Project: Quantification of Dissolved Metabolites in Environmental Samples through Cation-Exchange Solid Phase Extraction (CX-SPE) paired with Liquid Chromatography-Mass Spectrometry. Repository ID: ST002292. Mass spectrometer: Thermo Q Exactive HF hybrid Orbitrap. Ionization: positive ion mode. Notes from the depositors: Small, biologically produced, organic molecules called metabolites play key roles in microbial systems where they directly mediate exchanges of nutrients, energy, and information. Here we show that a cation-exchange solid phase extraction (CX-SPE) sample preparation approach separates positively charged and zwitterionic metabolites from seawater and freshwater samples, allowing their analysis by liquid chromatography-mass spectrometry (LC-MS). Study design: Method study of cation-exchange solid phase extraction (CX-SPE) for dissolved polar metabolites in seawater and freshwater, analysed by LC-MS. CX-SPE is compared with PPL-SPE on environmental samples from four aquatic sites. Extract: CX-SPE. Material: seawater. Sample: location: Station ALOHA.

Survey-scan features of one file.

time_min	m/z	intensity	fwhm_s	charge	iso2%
15.18	262.872	2.4e4	39	-	-
15.18	420.878	2.2e4	50	-	-
15.20	105.045	4.7e4	4	-	-
15.20	205.947	1.8e4	31	-	-
15.21	220.887	3.2e4	54	-	-
15.28	105.045	4.7e4	6	-	-
15.30	245.079	2.0e4	133	-	-
15.33	376.008	4.1e4	46	-	-
15.38	156.949	2.0e4	43	-	-
15.40	105.045	4.6e4	14	-	-
15.40	166.975	4.4e4	382	-	-
15.40	405.200	3.2e4	386	-	-
15.40	289.971	2.9e4	14	-	-
15.41	250.051	3.8e4	387	-	-
15.41	222.879	2.9e4	48	-	-
15.43	294.952	3.6e4	383	-	-
15.43	256.059	3.5e4	378	-	-
15.46	360.868	2.0e4	54	-	-
15.48	114.103	2.1e4	4	-	-
15.49	158.986	3.2e4	6	-	-
15.49	130.098	2.6e4	12	-	-
15.49	144.113	1.7e4	96	-	-
15.51	156.991	9.8e4	7	-	-
15.51	113.108	6.0e4	7	-	-
15.51	115.964	3.6e4	7	-	-
15.53	244.906	1.7e4	92	-	-
15.61	213.094	2.1e4	11	-	-
15.64	105.045	4.9e4	33	-	-
15.64	520.837	1.7e4	58	-	-
15.64	286.859	1.7e4	56	-	-
15.71	442.860	2.3e4	100	-	-
15.89	189.020	2.8e4	383	-	-
15.91	450.341	1.7e4	433	-	-
15.94	376.849	1.7e4	82	-	-
15.99	135.102	1.8e4	311	-	-
16.05	286.849	2.1e4	18	-	-
16.30	105.045	4.4e4	19	-	-
16.32	112.062	5.2e4	15	-	-
16.32	144.081	3.0e4	12	-	-
16.33	70.066	7.0e4	31	-	-
16.33	120.056	3.5e4	18	-	-
16.33	107.061	2.8e4	11	-	-
16.33	120.081	2.1e4	16	-	-
16.37	96.056	5.5e4	19	-	-
16.37	97.051	1.8e4	15	-	-
16.48	105.045	4.3e4	6	-	-
16.61	105.045	4.5e4	10	-	-
16.63	232.998	1.7e4	69	-	-
16.66	93.022	1.3e5	579	-	-
16.68	210.930	2.0e4	78	-	-
16.69	230.917	5.1e4	87	-	-
16.69	250.025	3.8e4	76	-	-
16.69	200.968	2.8e4	51	-	-
16.69	254.980	2.0e4	70	-	-
16.69	276.962	1.9e4	44	-	-
16.71	105.045	4.1e4	4	-	-
16.71	209.013	2.8e4	65	-	-
16.71	232.912	1.9e4	62	-	-
16.71	193.095	1.7e4	352	-	-
16.74	180.982	2.3e4	51	-	-
16.79	194.997	2.9e4	66	-	-
16.81	207.018	6.6e4	67	-	-
16.81	214.984	3.3e4	72	-	-
16.81	169.002	1.8e4	66	-	-
16.82	155.087	6.2e4	387	-	-
16.82	133.097	5.7e4	49	-	-
16.82	208.934	5.1e4	68	-	-
16.82	391.961	1.7e4	180	-	-
16.84	141.983	3.3e4	63	-	-
16.87	178.986	5.5e4	83	-	-
16.87	186.953	3.0e4	56	-	-
16.89	105.045	3.7e4	7	-	-
16.91	222.950	2.3e4	49	-	-
16.94	164.971	2.6e4	61	-	-
17.00	193.002	6.6e4	64	-	-
17.04	322.910	5.4e4	223	-	-
17.04	300.928	1.6e4	52	-	-
17.07	87.092	1.3e5	14	-	-
17.07	156.991	1.1e5	16	-	-
17.07	139.988	1.0e5	55	-	-
17.07	96.056	5.8e4	20	-	-
17.07	158.986	4.9e4	10	-	-
17.07	115.964	4.7e4	19	-	-
17.07	117.960	2.0e4	31	-	-
17.07	97.051	2.0e4	18	-	-
17.09	112.062	4.4e4	20	-	-
17.09	105.045	4.1e4	11	-	-
17.09	120.056	2.9e4	19	-	-
17.09	108.045	1.8e4	29	-	-
17.09	70.041	1.7e4	27	-	-
17.09	106.066	1.7e4	18	-	-
17.17	212.075	3.9e4	9	-	-
17.19	162.907	1.7e4	30	-	-
17.27	105.045	3.9e4	11	-	-
17.27	184.889	2.4e4	33	-	-
17.38	344.892	3.2e4	173	-	-
17.43	105.045	3.8e4	8	-	-
17.58	212.033	7.0e4	382	-	-
17.58	266.915	3.3e4	148	-	-
17.60	244.933	3.9e4	160	-	-
17.63	87.092	1.1e5	10	-	-
17.68	400.888	7.7e4	261	-	-
17.68	396.917	3.5e4	166	-	-
17.68	304.900	2.6e4	201	-	-
17.68	399.891	2.3e4	161	-	-
17.71	105.045	3.6e4	13	-	-
17.88	422.869	3.8e4	224	-	-
17.88	176.140	2.0e4	433	-	-
17.91	404.859	1.9e4	79	-	-
17.94	382.877	2.9e4	207	-	-
17.97	105.045	3.7e4	15	-	-
17.99	401.887	2.1e4	174	-	-
18.09	87.092	1.1e5	7	-	-
18.09	61.068	4.2e4	655	-	-
18.25	105.045	3.6e4	9	-	-
18.44	278.903	3.3e4	373	-	-
18.48	158.986	2.8e4	7	-	-
18.50	105.045	3.5e4	4	-	-
18.52	242.955	2.2e4	10	-	-
18.65	112.062	4.7e4	12	-	-
18.65	97.051	1.9e4	10	-	-
18.67	212.075	4.3e4	18	-	-
18.72	105.045	3.4e4	15	-	-
18.85	105.045	3.3e4	11	-	-
18.88	93.022	1.6e5	131	-	-
18.95	316.971	2.5e4	11	-	-
19.01	105.045	2.7e4	5	-	-
19.04	158.986	1.8e4	45	-	-
19.14	123.041	2.4e4	309	-	-
19.21	105.045	3.1e4	14	-	-
19.22	208.939	1.9e4	55	-	-
19.31	105.045	3.5e4	4	-	-
19.37	112.062	5.3e4	20	-	-
19.37	212.075	5.0e4	36	-	-
19.37	105.045	2.9e4	4	-	-
19.37	108.045	2.0e4	35	-	-
19.37	70.041	2.0e4	22	-	-
19.39	96.056	4.9e4	21	-	-
19.39	97.051	1.9e4	13	-	-
19.41	130.958	2.4e4	239	-	-
19.41	120.081	1.8e4	16	-	-
19.42	120.056	2.6e4	22	-	-
19.44	105.045	2.9e4	8	-	-
19.59	290.955	2.4e4	12	-	-
19.62	216.095	2.6e4	273	-	-
19.67	105.045	3.2e4	22	-	-
19.72	220.887	3.5e4	157	-	-
19.80	252.025	2.7e4	238	-	-
19.82	456.964	1.9e4	16	-	-
19.90	175.119	2.8e4	42	-	-
19.92	105.045	2.9e4	16	-	-
20.16	80.948	5.4e4	381	-	-
20.16	250.892	4.6e4	181	-	-
20.16	292.036	2.0e4	133	-	-
20.16	84.081	1.7e4	19	-	-
20.23	362.024	3.8e4	204	-	-
20.23	105.045	2.9e4	12	-	-
20.25	296.053	4.3e4	256	-	-
20.26	82.946	2.0e4	332	-	-
20.28	212.075	4.6e4	40	-	-
20.31	202.180	2.1e4	365	-	-
20.34	140.959	3.5e4	381	-	-
20.41	202.934	3.3e4	159	-	-
20.51	226.905	4.2e4	159	-	-
20.51	244.906	2.3e4	184	-	-
20.51	285.229	1.8e4	140	-	-
20.57	105.045	2.8e4	16	-	-
20.57	220.926	1.6e4	255	-	-
20.61	286.859	2.3e4	159	-	-
20.64	326.852	1.6e4	159	-	-
20.66	240.919	2.4e4	238	-	-
20.67	218.936	3.3e4	298	-	-
20.70	296.918	5.1e4	186	-	-
20.70	105.045	2.8e4	14	-	-
20.72	184.920	2.7e4	200	-	-
20.74	526.884	2.1e4	129	-	-
20.74	294.874	1.7e4	149	-	-
20.87	212.075	2.9e4	9	-	-
20.87	105.045	2.5e4	7	-	-
20.90	300.885	3.0e4	249	-	-
20.93	87.092	1.1e5	4	-	-
20.93	96.958	2.1e4	150	-	-
20.95	164.930	4.4e4	202	-	-
20.98	116.002	1.8e4	103	-	-
21.08	180.045	4.8e4	242	-	-
21.10	107.061	1.8e4	26	-	-
21.15	105.045	3.1e4	13	-	-
21.16	402.883	3.5e4	197	-	-
21.16	486.865	1.6e4	102	-	-
21.20	332.869	2.0e4	134	-	-
21.23	180.982	1.7e4	63	-	-
21.25	308.886	1.8e4	77	-	-
21.25	157.029	1.8e4	54	-	-
21.25	274.936	1.7e4	155	-	-
21.31	121.966	1.7e4	163	-	-
21.33	181.034	9.1e4	232	-	-
21.33	161.050	2.9e4	108	-	-
21.33	232.912	2.3e4	29	-	-
21.34	78.956	4.1e4	382	-	-
21.34	380.875	3.3e4	89	-	-
21.34	162.929	3.1e4	154	-	-
21.34	290.884	2.9e4	151	-	-
21.38	230.917	5.2e4	115	-	-
21.38	424.865	2.1e4	116	-	-
21.38	119.040	2.0e4	113	-	-
21.39	340.883	7.2e4	156	-	-
21.39	268.894	2.8e4	85	-	-
21.39	146.926	2.2e4	217	-	-
21.39	194.998	2.1e4	23	-	-
21.39	120.024	2.0e4	120	-	-
21.39	270.909	1.9e4	36	-	-
21.41	97.992	1.3e5	325	-	-
21.41	202.922	5.9e4	145	-	-
21.41	164.971	2.2e4	58	-	-
21.42	208.934	4.3e4	62	-	-
21.42	222.950	1.7e4	75	-	-
21.44	270.885	1.0e5	219	-	-
21.44	143.040	6.4e4	196	-	-
21.46	142.948	2.8e4	255	-	-
21.46	262.872	2.0e4	167	-	-
21.47	145.076	1.4e5	373	-	-
21.47	318.901	5.3e4	135	-	-
21.47	464.883	2.2e4	144	-	-
21.49	402.016	2.2e4	102	-	-
21.49	198.001	1.9e4	180	-	-
21.49	328.844	1.8e4	144	-	-
21.52	144.077	1.5e5	3	-	-
21.52	102.067	1.5e5	4	-	-
21.52	145.097	1.4e5	5	-	-
21.52	123.092	1.4e5	3	-	-
21.52	141.102	1.3e5	3	-	-
21.52	76.076	1.3e5	4	-	-
21.52	84.081	1.1e5	7	-	-
21.52	139.123	1.0e5	34	-	-
21.52	90.056	9.9e4	6	-	-
21.52	98.097	9.4e4	3	-	-
21.52	123.067	9.2e4	3	-	-
21.52	143.082	9.2e4	4	-	-
21.52	86.072	8.3e4	4	-	-
21.52	195.124	7.1e4	4	-	-
21.52	121.076	6.5e4	5	-	-
21.52	152.106	3.9e4	5	-	-
21.52	150.091	2.5e4	14	-	-
21.54	134.071	9.8e4	6	-	-
21.54	175.098	6.1e4	3	-	-
21.54	154.061	5.6e4	6	-	-
